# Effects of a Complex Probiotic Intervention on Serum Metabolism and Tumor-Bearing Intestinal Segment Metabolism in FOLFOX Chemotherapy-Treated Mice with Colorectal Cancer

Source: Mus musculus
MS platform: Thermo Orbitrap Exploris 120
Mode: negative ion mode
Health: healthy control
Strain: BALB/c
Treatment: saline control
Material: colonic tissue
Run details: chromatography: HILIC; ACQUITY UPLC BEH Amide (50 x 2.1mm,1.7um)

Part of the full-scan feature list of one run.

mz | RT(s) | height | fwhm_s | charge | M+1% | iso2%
503.020 | 258 | 1.8e5 | 4 | - | - | -
387.080 | 258 | 1.7e5 | 3 | - | - | -
370.923 | 258 | 1.3e6 | 3 | 1 | 8 | -
214.941 | 258 | 1.1e6 | 5 | - | - | -
322.043 | 258 | 9.3e5 | 6 | - | - | -
581.085 | 258 | 6.2e5 | 3 | - | - | -
158.993 | 258 | 5.3e5 | 5 | - | - | -
352.912 | 258 | 5.3e5 | 3 | - | - | -
307.993 | 258 | 4.9e5 | 3 | - | - | -
332.938 | 258 | 4.3e5 | 3 | - | - | -
176.956 | 258 | 4.2e5 | 5 | - | - | -
196.894 | 258 | 4.1e5 | 4 | - | - | -
252.942 | 258 | 3.8e5 | 5 | - | - | -
285.996 | 258 | 3.4e5 | 4 | - | - | -
274.933 | 258 | 3.2e5 | 6 | - | - | -
258.959 | 258 | 3.1e5 | 5 | - | - | -
255.899 | 258 | 2.8e5 | 3 | - | - | -
340.967 | 258 | 2.7e5 | 4 | - | - | -
326.988 | 258 | 2.7e5 | 5 | - | - | -
365.011 | 258 | 2.6e5 | 4 | - | - | -
581.131 | 258 | 2.4e5 | 3 | - | - | -
348.915 | 258 | 2.1e5 | 10 | - | - | -
332.876 | 258 | 2.1e5 | 3 | - | - | -
266.951 | 258 | 1.9e5 | 5 | - | - | -
239.952 | 258 | 1.7e5 | 5 | - | - | -
311.975 | 259 | 5.7e5 | 3 | - | - | -
628.068 | 259 | 4.6e5 | 3 | - | - | -
289.032 | 260 | 1.7e6 | 5 | 1 | 8 | -
362.049 | 260 | 1.2e6 | 5 | 1 | 10 | -
189.003 | 260 | 7.6e5 | 3 | - | - | -
314.975 | 261 | 2.0e6 | 3 | - | - | -
289.114 | 261 | 6.7e5 | 3 | - | - | -
384.031 | 261 | 1.8e5 | 5 | - | - | -
88.990 | 261 | 1.7e5 | 7 | - | - | -
610.111 | 262 | 9.6e5 | 3 | 1 | 25 | 10
372.969 | 262 | 7.4e5 | 5 | 1 | 15 | -
325.008 | 262 | 4.6e5 | 4 | - | - | -
371.973 | 262 | 1.8e5 | 6 | - | - | -
304.552 | 262 | 1.5e5 | 3 | - | - | -
111.008 | 262 | 1.8e6 | 49 | 1 | 5 | -
293.996 | 262 | 5.8e5 | 5 | - | - | -
337.039 | 262 | 2.2e5 | 6 | - | - | -
184.001 | 262 | 2.1e5 | 5 | - | - | -
311.975 | 263 | 4.8e5 | 3 | - | - | -
447.061 | 263 | 1.6e5 | 4 | - | - | -
425.079 | 264 | 1.2e6 | 5 | 1 | 18 | 9
292.982 | 264 | 1.9e5 | 7 | - | - | -
298.931 | 264 | 1.8e5 | 8 | - | - | -
370.999 | 264 | 1.6e5 | 12 | - | - | -
310.956 | 265 | 2.2e6 | 6 | 1 | 5 | -
347.001 | 265 | 1.3e6 | 6 | 1 | 10 | -
184.985 | 265 | 9.1e5 | 20 | - | - | -
349.016 | 265 | 5.9e5 | 3 | - | - | -
292.946 | 265 | 4.4e5 | 3 | - | - | -
87.008 | 265 | 2.8e5 | 23 | - | - | -
541.032 | 265 | 2.2e5 | 3 | - | - | -
415.003 | 265 | 2.2e6 | 4 | 1 | 9 | -
378.980 | 265 | 1.0e6 | 4 | 1 | 8 | -
177.003 | 265 | 9.6e5 | 3 | - | - | -
445.014 | 265 | 4.9e5 | 5 | - | - | -
492.931 | 265 | 4.2e5 | 4 | - | - | -
286.980 | 265 | 3.9e5 | 2 | - | - | -
394.954 | 265 | 3.8e5 | 4 | - | - | -
340.967 | 265 | 3.5e5 | 7 | - | - | -
639.009 | 265 | 3.2e5 | 3 | - | - | -
416.964 | 265 | 3.0e5 | 4 | - | - | -
451.048 | 265 | 3.0e5 | 5 | 1 | 22 | -
498.939 | 265 | 2.3e5 | 4 | - | - | -
694.890 | 265 | 2.2e5 | 3 | - | - | -
429.019 | 265 | 2.1e5 | 5 | - | - | -
358.946 | 265 | 1.9e5 | 5 | - | - | -
612.888 | 265 | 1.9e5 | 3 | - | - | -
736.985 | 265 | 1.8e5 | 3 | - | - | -
596.916 | 265 | 1.8e5 | 3 | - | - | -
514.913 | 265 | 1.6e5 | 5 | - | - | -
354.983 | 265 | 1.6e5 | 10 | - | - | -
476.957 | 266 | 1.0e6 | 4 | 1 | 8 | -
574.934 | 266 | 8.0e5 | 4 | - | - | -
662.155 | 266 | 3.2e5 | 4 | - | - | -
672.909 | 266 | 3.1e5 | 3 | - | - | -
590.907 | 266 | 3.1e5 | 4 | - | - | -
523.056 | 266 | 2.9e5 | 8 | - | - | -
312.917 | 266 | 2.7e5 | 6 | - | - | -
330.574 | 266 | 1.9e5 | 3 | - | - | -
688.882 | 266 | 1.8e5 | 3 | - | - | -
710.863 | 266 | 1.8e5 | 3 | - | - | -
496.930 | 266 | 1.7e5 | 3 | - | - | -
255.899 | 266 | 1.7e5 | 6 | - | - | -
454.975 | 267 | 8.8e5 | 8 | 1 | 8 | -
357.980 | 267 | 4.7e5 | 5 | 1 | 16 | -
331.006 | 267 | 3.0e5 | 3 | - | - | -
428.982 | 267 | 1.9e5 | 3 | - | - | -
630.816 | 267 | 1.9e5 | 5 | - | - | -
252.942 | 267 | 1.8e6 | 7 | - | - | -
314.904 | 267 | 1.7e6 | 38 | - | - | -
412.881 | 267 | 1.4e6 | 12 | - | - | -
252.951 | 267 | 1.3e6 | 8 | - | - | -
273.001 | 267 | 7.7e5 | 4 | - | - | -
428.855 | 267 | 5.9e5 | 22 | - | - | -
512.821 | 267 | 5.4e5 | 11 | - | - | -
